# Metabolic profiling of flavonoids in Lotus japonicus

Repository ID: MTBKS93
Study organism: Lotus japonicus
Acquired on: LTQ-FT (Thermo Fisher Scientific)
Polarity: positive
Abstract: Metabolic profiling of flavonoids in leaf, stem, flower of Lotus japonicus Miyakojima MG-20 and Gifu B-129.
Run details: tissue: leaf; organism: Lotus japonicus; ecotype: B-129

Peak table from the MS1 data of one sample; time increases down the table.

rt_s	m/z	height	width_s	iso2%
1373	1123.7797	9.1e3	29	-
1376	567.2146	2.6e4	21	-
1376	271.3629	2.4e4	19	-
1376	403.6740	1.8e4	19	-
1376	261.6248	1.4e4	19	-
1376	250.2095	1.2e4	41	-
1376	271.3603	9.6e3	19	-
1376	569.8186	7.6e3	138	-
1376	283.0981	7.4e3	24	-
1376	281.1722	5.4e3	64	-
1380	379.0399	1.7e4	17	-
1380	205.8313	1.1e4	21	-
1380	281.1705	9.6e3	26	-
1384	235.1802	1.6e4	16	-
1384	203.0956	9.3e3	30	-
1384	280.9198	8.8e3	74	-
1384	305.1439	7.7e3	55	-
1388	235.1805	2.3e4	22	-
1388	207.1589	8.0e3	28	-
1388	551.3439	7.4e3	42	-
1388	1101.6287	7.3e3	18	-
1393	367.5635	4.6e3	45	-
1397	271.1878	2.9e4	32	-
1397	818.9135	7.9e3	10	-
1397	224.1851	7.2e3	33	-
1404	294.2639	1.4e4	31	-
1412	267.2358	8.5e3	42	-
1415	645.7658	2.4e4	17	-
1415	411.1976	1.3e4	16	-
1415	1146.7118	5.3e3	51	-
1419	646.0163	1.6e4	21	-
1419	282.0964	1.4e4	23	-
1419	612.5041	1.2e4	21	-
1419	405.7100	5.8e3	62	-
1428	612.7550	1.7e4	25	-
1428	1224.5041	1.3e4	21	-
1428	816.9838	8.8e3	30	-
1428	300.2016	8.2e3	41	-
1428	375.2265	5.1e3	67	-
1428	551.8446	4.6e3	38	-
